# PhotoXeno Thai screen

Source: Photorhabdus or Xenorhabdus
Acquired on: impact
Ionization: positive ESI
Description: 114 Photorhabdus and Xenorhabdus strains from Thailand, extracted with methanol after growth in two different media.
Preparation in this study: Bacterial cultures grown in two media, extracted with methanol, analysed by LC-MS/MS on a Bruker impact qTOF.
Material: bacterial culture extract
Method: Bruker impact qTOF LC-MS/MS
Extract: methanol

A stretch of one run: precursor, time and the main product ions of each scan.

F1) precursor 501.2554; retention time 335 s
{102.054, 0.04}, {116.069, 0.22}, {120.080, 0.05}, {184.076, 0.12}, {213.088, 0.12}, {229.097, 0.31}, {229.155, 0.22}, {230.114, 1.00}, {231.117, 0.07}, {337.223, 0.07}

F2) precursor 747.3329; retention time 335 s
{127.086, 0.11}, {147.112, 0.13}, {155.081, 0.23}, {226.156, 0.14}, {229.154, 0.89}, {244.165, 1.00}, {326.207, 0.11}, {357.112, 0.29}, {530.296, 0.27}, {747.336, 0.70}

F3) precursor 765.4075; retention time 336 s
{155.082, 0.10}, {211.143, 0.10}, {229.155, 0.43}, {248.124, 0.13}, {308.197, 0.16}, {409.243, 0.16}, {458.260, 0.11}, {530.297, 0.17}, {555.313, 1.00}, {556.316, 0.28}

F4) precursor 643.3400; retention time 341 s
{132.080, 0.48}, {201.138, 0.66}, {217.134, 0.19}, {229.134, 0.47}, {229.155, 1.00}, {257.128, 0.59}, {270.108, 0.20}, {389.181, 0.17}, {639.349, 0.27}, {640.353, 0.17}

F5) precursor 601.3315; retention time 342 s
{98.070, 0.37}, {116.070, 0.28}, {183.149, 0.25}, {184.075, 0.32}, {229.097, 0.96}, {229.155, 1.00}, {255.112, 0.52}, {283.109, 0.43}, {326.208, 0.29}, {598.334, 0.84}

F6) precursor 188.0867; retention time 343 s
{100.074, 1.00}, {103.054, 0.07}, {110.059, 0.68}, {111.043, 0.25}, {127.054, 0.08}, {128.070, 0.63}, {129.073, 0.09}, {146.081, 0.09}, {155.061, 0.11}, {170.078, 0.08}

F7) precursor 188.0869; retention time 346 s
{100.076, 0.42}, {103.052, 0.46}, {107.063, 0.30}, {110.057, 0.37}, {111.042, 0.29}, {118.942, 0.35}, {128.069, 0.33}, {131.045, 0.30}, {146.059, 0.34}, {155.060, 1.00}

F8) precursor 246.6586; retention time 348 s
{98.060, 0.49}, {110.070, 0.20}, {111.983, 0.18}, {120.080, 1.00}, {123.004, 0.36}, {154.072, 0.27}, {166.995, 0.19}, {174.126, 0.21}, {184.096, 0.18}, {245.130, 0.20}

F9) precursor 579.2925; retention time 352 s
{116.070, 0.10}, {212.102, 0.11}, {229.155, 1.00}, {230.158, 0.19}, {326.207, 0.74}, {327.210, 0.11}, {435.290, 0.10}, {570.783, 0.14}, {571.288, 0.12}, {579.297, 0.13}

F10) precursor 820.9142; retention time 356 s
{116.069, 0.25}, {217.136, 0.18}, {226.119, 0.37}, {229.155, 0.33}, {230.114, 0.23}, {245.129, 0.17}, {326.207, 0.33}, {341.146, 0.20}, {358.172, 1.00}, {360.193, 0.45}

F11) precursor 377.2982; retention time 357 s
{114.091, 0.13}, {116.069, 0.12}, {120.080, 0.11}, {142.086, 0.12}, {169.134, 0.87}, {184.139, 0.11}, {197.128, 1.00}, {198.131, 0.11}, {263.140, 0.15}, {296.197, 0.50}

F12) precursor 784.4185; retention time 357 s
{116.070, 0.22}, {229.155, 0.50}, {230.114, 0.25}, {244.128, 0.18}, {263.140, 0.46}, {302.151, 0.17}, {326.207, 0.22}, {344.179, 0.34}, {360.193, 1.00}, {461.241, 0.30}

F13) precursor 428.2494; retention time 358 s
{197.128, 0.21}, {199.108, 0.24}, {263.139, 1.00}, {264.142, 0.18}, {296.196, 0.23}, {297.187, 0.60}, {297.688, 0.21}, {298.176, 0.51}, {360.192, 0.62}, {397.244, 0.62}

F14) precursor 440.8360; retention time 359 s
{114.090, 0.11}, {116.070, 0.16}, {142.086, 0.15}, {185.165, 0.26}, {213.160, 0.37}, {326.244, 1.00}, {327.247, 0.21}, {334.764, 0.14}, {388.719, 0.13}, {439.244, 0.17}

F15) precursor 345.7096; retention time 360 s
{116.069, 0.38}, {120.080, 0.75}, {177.103, 0.40}, {183.059, 0.59}, {183.092, 0.32}, {215.082, 1.00}, {289.103, 0.39}, {299.141, 0.32}, {325.122, 0.50}, {342.148, 0.42}

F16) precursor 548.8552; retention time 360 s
{116.069, 0.44}, {229.155, 0.68}, {230.159, 0.12}, {244.129, 0.13}, {266.085, 0.27}, {283.113, 0.22}, {326.207, 0.36}, {360.193, 0.16}, {388.255, 0.20}, {548.858, 1.00}

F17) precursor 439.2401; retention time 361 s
{114.090, 0.18}, {116.069, 0.45}, {142.085, 0.22}, {185.164, 0.34}, {213.160, 0.45}, {229.154, 0.18}, {326.244, 1.00}, {327.247, 0.22}, {388.719, 0.51}, {439.243, 0.83}

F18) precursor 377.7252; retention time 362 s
{116.069, 0.11}, {169.133, 0.12}, {170.060, 0.09}, {176.128, 0.19}, {197.128, 0.19}, {229.155, 1.00}, {230.158, 0.10}, {263.140, 0.20}, {282.193, 0.30}, {296.197, 0.19}

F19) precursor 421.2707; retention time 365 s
{116.070, 0.04}, {149.022, 0.09}, {159.091, 0.03}, {188.071, 0.04}, {255.182, 0.02}, {272.193, 0.03}, {305.230, 0.02}, {328.235, 0.22}, {328.736, 0.07}, {421.274, 1.00}

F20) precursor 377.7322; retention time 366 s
{120.080, 0.41}, {138.127, 0.31}, {169.133, 0.96}, {170.061, 0.47}, {183.059, 0.73}, {197.128, 1.00}, {198.132, 0.24}, {229.154, 0.89}, {282.194, 0.39}, {296.198, 0.69}

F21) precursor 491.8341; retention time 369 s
{116.070, 0.10}, {185.128, 0.42}, {213.159, 0.09}, {256.202, 0.15}, {275.172, 0.10}, {284.197, 0.15}, {383.266, 0.11}, {388.255, 0.18}, {487.323, 0.08}, {491.837, 1.00}

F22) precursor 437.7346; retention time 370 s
{116.070, 1.00}, {117.073, 0.05}, {134.070, 0.10}, {229.155, 0.03}, {230.114, 0.03}, {247.154, 0.08}, {250.143, 0.06}, {275.151, 0.07}, {408.188, 0.18}, {409.191, 0.03}

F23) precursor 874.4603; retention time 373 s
{229.155, 1.00}, {275.149, 0.64}, {326.208, 0.75}, {408.189, 0.90}, {441.296, 0.64}, {452.181, 0.55}, {455.310, 0.48}, {549.264, 0.92}, {550.271, 0.47}, {874.459, 0.73}

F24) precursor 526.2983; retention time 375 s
{171.092, 0.57}, {181.097, 0.30}, {215.139, 1.00}, {227.155, 0.88}, {229.154, 0.32}, {284.176, 0.27}, {312.171, 0.77}, {395.229, 0.74}, {413.219, 0.38}, {526.302, 0.56}

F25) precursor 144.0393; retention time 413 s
{97.964, 0.15}, {103.052, 1.00}, {105.045, 0.19}, {115.052, 0.30}, {116.049, 0.49}, {118.069, 0.15}, {125.032, 0.17}, {130.039, 0.18}, {131.058, 0.16}, {142.063, 0.22}

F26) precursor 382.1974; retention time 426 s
{116.069, 0.25}, {136.973, 0.34}, {251.107, 0.41}, {277.122, 0.55}, {281.153, 0.25}, {293.154, 0.44}, {294.150, 0.26}, {319.169, 0.32}, {340.156, 0.38}, {382.201, 1.00}

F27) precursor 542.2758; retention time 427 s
{116.070, 1.00}, {136.076, 0.43}, {155.081, 0.13}, {183.149, 0.26}, {229.154, 0.19}, {312.158, 0.12}, {337.224, 0.16}, {437.212, 0.12}, {485.739, 0.30}, {528.280, 0.17}

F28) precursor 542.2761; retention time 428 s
{116.070, 1.00}, {136.076, 0.33}, {183.149, 0.21}, {229.155, 0.20}, {284.161, 0.14}, {437.211, 0.12}, {437.713, 0.11}, {486.244, 0.12}, {528.281, 0.15}, {528.784, 0.12}

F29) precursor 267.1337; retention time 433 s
{115.053, 0.15}, {179.085, 0.09}, {200.048, 0.19}, {201.053, 0.08}, {211.040, 0.08}, {224.083, 0.20}, {225.090, 0.23}, {228.042, 0.38}, {256.037, 1.00}, {257.040, 0.12}

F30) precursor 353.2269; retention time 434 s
{120.079, 0.18}, {126.126, 0.07}, {136.975, 0.18}, {140.142, 0.11}, {144.078, 0.11}, {157.100, 0.07}, {160.074, 0.08}, {254.196, 0.07}, {351.216, 0.07}, {353.230, 1.00}

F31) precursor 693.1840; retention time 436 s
{179.048, 0.42}, {220.097, 0.90}, {233.060, 0.18}, {296.129, 0.44}, {308.091, 0.91}, {309.136, 0.45}, {310.142, 0.25}, {311.151, 0.89}, {312.155, 0.22}, {342.116, 1.00}

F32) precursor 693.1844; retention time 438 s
{179.049, 0.30}, {220.097, 0.82}, {296.129, 0.27}, {308.091, 0.79}, {309.134, 0.32}, {310.143, 0.24}, {311.151, 0.79}, {312.155, 0.18}, {342.116, 1.00}, {343.119, 0.24}

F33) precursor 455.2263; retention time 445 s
{126.102, 1.00}, {127.104, 0.11}, {136.061, 0.03}, {268.133, 0.04}, {283.120, 0.04}, {352.190, 0.13}, {353.197, 0.05}, {383.246, 0.03}, {411.237, 0.06}, {455.230, 0.04}

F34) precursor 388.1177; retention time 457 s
{136.974, 0.89}, {147.026, 0.45}, {149.022, 0.16}, {154.987, 0.16}, {214.989, 0.26}, {230.960, 0.21}, {341.133, 0.36}, {368.095, 0.17}, {385.122, 1.00}, {386.128, 0.41}

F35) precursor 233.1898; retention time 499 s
{95.084, 0.14}, {126.101, 0.25}, {128.119, 0.08}, {144.114, 0.15}, {189.134, 0.15}, {196.194, 0.28}, {208.169, 0.11}, {210.191, 0.83}, {219.196, 0.37}, {233.194, 1.00}

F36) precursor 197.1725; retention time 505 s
{98.058, 0.55}, {115.053, 0.61}, {124.110, 0.36}, {128.060, 0.31}, {129.069, 0.42}, {153.067, 0.30}, {154.074, 1.00}, {155.085, 0.62}, {165.070, 0.37}, {169.134, 0.28}

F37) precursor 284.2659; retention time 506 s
{190.078, 0.19}, {191.086, 0.86}, {192.093, 1.00}, {193.096, 0.29}, {203.084, 0.28}, {214.215, 0.25}, {219.079, 0.21}, {220.089, 0.65}, {221.093, 0.23}, {267.243, 0.21}

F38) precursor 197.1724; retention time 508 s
{98.059, 0.69}, {100.075, 0.39}, {107.010, 0.33}, {107.048, 0.63}, {116.975, 0.35}, {117.935, 0.21}, {124.111, 0.24}, {135.044, 0.29}, {154.072, 1.00}, {169.134, 0.31}

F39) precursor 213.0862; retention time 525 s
{98.059, 0.22}, {103.053, 0.24}, {107.048, 1.00}, {115.053, 0.25}, {128.061, 0.22}, {135.044, 0.26}, {152.061, 0.62}, {165.070, 0.69}, {166.079, 0.25}, {176.062, 0.24}

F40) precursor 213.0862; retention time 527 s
{103.053, 0.32}, {107.048, 1.00}, {128.061, 0.17}, {135.043, 0.46}, {152.062, 0.56}, {165.070, 0.64}, {166.077, 0.19}, {167.085, 0.22}, {176.062, 0.15}, {177.069, 0.13}

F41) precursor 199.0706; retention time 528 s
{98.058, 0.28}, {128.062, 0.28}, {141.070, 0.28}, {152.061, 1.00}, {153.068, 0.90}, {154.073, 0.33}, {165.070, 0.67}, {166.075, 0.30}, {169.133, 0.26}, {181.063, 0.30}

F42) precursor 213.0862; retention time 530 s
{103.053, 0.20}, {107.048, 1.00}, {128.062, 0.13}, {135.043, 0.39}, {152.061, 0.53}, {165.070, 0.44}, {166.076, 0.19}, {167.085, 0.24}, {177.069, 0.13}, {213.090, 0.11}

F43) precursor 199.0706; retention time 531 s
{98.059, 1.00}, {106.992, 0.40}, {116.976, 0.33}, {124.111, 0.78}, {152.061, 0.59}, {153.069, 0.46}, {154.072, 0.46}, {179.058, 0.49}, {197.058, 0.36}, {197.128, 0.41}

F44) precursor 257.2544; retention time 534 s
{103.053, 0.22}, {107.048, 0.93}, {135.043, 0.95}, {152.061, 0.41}, {165.070, 0.33}, {166.077, 0.19}, {167.085, 0.32}, {177.070, 0.30}, {195.080, 0.20}, {213.091, 1.00}

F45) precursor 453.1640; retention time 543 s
{119.085, 0.25}, {124.109, 0.14}, {194.987, 0.11}, {235.116, 0.14}, {254.136, 0.14}, {285.256, 0.26}, {409.378, 0.21}, {424.288, 0.12}, {435.317, 0.12}, {453.165, 1.00}

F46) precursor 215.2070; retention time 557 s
{98.059, 0.44}, {115.092, 0.29}, {129.072, 0.33}, {130.960, 0.28}, {134.954, 0.27}, {137.110, 0.40}, {138.127, 0.30}, {138.995, 0.27}, {154.978, 0.24}, {158.190, 1.00}

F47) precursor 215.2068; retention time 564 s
{103.085, 0.10}, {172.205, 1.00}, {173.210, 0.15}

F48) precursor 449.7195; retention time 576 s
{242.173, 0.08}, {311.256, 0.10}, {326.242, 0.08}, {350.653, 0.09}, {351.154, 0.07}, {377.185, 0.16}, {377.687, 0.07}, {400.189, 0.63}, {400.692, 0.29}, {449.723, 1.00}

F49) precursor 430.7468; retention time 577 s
{120.080, 0.86}, {169.133, 0.19}, {190.123, 1.00}, {197.127, 0.11}, {217.155, 0.26}, {218.117, 0.30}, {301.154, 0.74}, {302.159, 0.11}, {302.184, 0.12}, {317.684, 0.10}

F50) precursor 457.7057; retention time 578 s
{238.081, 0.50}, {268.101, 0.26}, {295.111, 0.27}, {311.231, 0.38}, {323.161, 0.38}, {336.141, 0.47}, {385.172, 1.00}, {385.676, 0.47}, {386.175, 0.66}, {386.676, 0.34}

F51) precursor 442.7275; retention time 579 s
{107.085, 0.11}, {109.100, 0.15}, {129.102, 0.25}, {190.120, 0.26}, {268.264, 0.25}, {299.257, 1.00}, {300.261, 0.22}, {369.197, 0.21}, {376.321, 0.10}, {422.325, 0.10}

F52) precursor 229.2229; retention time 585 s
{100.989, 0.03}, {113.129, 0.03}, {130.999, 0.02}, {136.988, 0.03}, {154.105, 0.02}, {168.949, 0.03}, {172.206, 1.00}, {173.210, 0.08}, {181.098, 0.08}, {183.102, 0.03}

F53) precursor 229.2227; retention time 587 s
{96.958, 0.02}, {99.115, 0.03}, {108.011, 0.03}, {113.964, 0.03}, {125.069, 0.03}, {128.937, 0.03}, {170.952, 0.02}, {172.206, 1.00}, {173.208, 0.12}, {181.099, 0.05}

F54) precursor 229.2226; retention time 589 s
{97.100, 0.03}, {99.116, 0.04}, {170.951, 0.02}, {172.206, 1.00}, {173.209, 0.07}, {181.101, 0.04}

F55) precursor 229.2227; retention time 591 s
{100.933, 0.02}, {119.949, 0.03}, {120.041, 0.02}, {125.070, 0.09}, {136.974, 0.02}, {155.111, 0.02}, {170.189, 0.03}, {172.206, 1.00}, {173.208, 0.15}

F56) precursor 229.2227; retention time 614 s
{100.931, 0.81}, {119.016, 0.43}, {125.070, 0.42}, {126.968, 1.00}, {128.962, 0.51}, {153.099, 0.39}, {181.095, 0.69}, {186.225, 0.42}, {202.078, 0.56}, {214.093, 0.54}

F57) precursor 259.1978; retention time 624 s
{97.099, 0.32}, {101.950, 0.18}, {105.029, 0.94}, {121.108, 0.18}, {143.018, 0.17}, {166.066, 0.23}, {167.073, 1.00}, {168.077, 0.38}, {181.073, 0.18}, {183.084, 0.20}

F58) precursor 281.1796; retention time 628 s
{155.060, 0.18}, {191.086, 0.37}, {192.094, 1.00}, {193.098, 0.18}, {203.087, 0.36}, {204.092, 0.30}, {220.088, 0.97}, {221.090, 0.31}, {235.113, 0.20}, {253.180, 0.16}

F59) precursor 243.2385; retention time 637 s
{98.057, 0.07}, {103.053, 0.09}, {105.069, 0.25}, {120.079, 0.22}, {120.915, 0.05}, {162.974, 0.06}, {167.975, 0.05}, {186.221, 1.00}, {187.224, 0.07}, {200.237, 0.18}

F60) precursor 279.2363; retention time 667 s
{115.053, 0.17}, {136.922, 0.14}, {191.085, 0.38}, {192.094, 1.00}, {202.079, 0.26}, {203.085, 0.14}, {204.091, 0.16}, {205.100, 0.17}, {219.081, 0.15}, {220.089, 0.99}

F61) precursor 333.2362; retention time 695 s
{130.085, 0.28}, {147.110, 0.19}, {162.945, 0.18}, {166.104, 0.25}, {179.961, 0.20}, {199.075, 0.18}, {259.187, 0.54}, {260.195, 0.49}, {286.156, 0.19}, {333.240, 1.00}

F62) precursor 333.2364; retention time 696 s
{101.950, 0.15}, {130.088, 0.13}, {147.113, 0.16}, {152.950, 0.18}, {156.950, 0.14}, {179.964, 0.16}, {213.156, 0.24}, {258.177, 0.18}, {260.196, 0.49}, {333.241, 1.00}

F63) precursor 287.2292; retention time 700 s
{95.084, 0.20}, {105.028, 0.26}, {105.068, 0.08}, {107.086, 0.09}, {109.098, 0.07}, {180.081, 1.00}, {181.088, 0.38}, {198.092, 0.17}, {271.119, 0.07}, {285.070, 0.08}

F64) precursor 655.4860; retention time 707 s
{333.240, 1.00}, {334.243, 0.17}, {334.271, 0.11}, {335.245, 0.03}, {335.275, 0.02}, {345.240, 0.58}, {346.243, 0.12}

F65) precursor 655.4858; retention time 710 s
{333.240, 1.00}, {334.243, 0.20}, {335.244, 0.03}, {345.240, 0.65}, {346.244, 0.11}, {351.251, 0.03}, {363.251, 0.02}

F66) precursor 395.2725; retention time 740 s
{140.994, 0.06}, {149.023, 0.14}, {251.203, 0.06}, {253.139, 0.17}, {267.164, 0.07}, {307.259, 0.12}, {308.262, 0.08}, {339.146, 0.07}, {393.298, 0.09}, {395.276, 1.00}

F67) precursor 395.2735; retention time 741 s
{105.070, 0.05}, {111.044, 0.05}, {149.022, 0.09}, {197.022, 0.05}, {212.999, 0.06}, {237.186, 0.07}, {253.143, 0.20}, {254.146, 0.06}, {352.322, 0.05}, {395.277, 1.00}

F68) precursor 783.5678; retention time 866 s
{301.141, 0.04}, {393.297, 1.00}, {394.300, 0.21}, {395.303, 0.02}, {413.266, 0.55}, {414.270, 0.13}

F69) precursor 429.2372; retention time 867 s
{156.106, 0.08}, {158.963, 1.00}, {159.996, 0.08}, {226.952, 0.45}, {288.142, 0.09}, {293.170, 0.09}, {311.293, 0.13}, {393.303, 0.10}, {427.249, 0.18}, {429.236, 0.24}

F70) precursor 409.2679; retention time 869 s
{135.001, 0.15}, {171.006, 0.16}, {175.035, 0.05}, {184.889, 0.06}, {189.016, 0.37}, {196.205, 0.05}, {301.141, 1.00}, {302.146, 0.05}, {405.086, 0.04}, {407.351, 0.06}
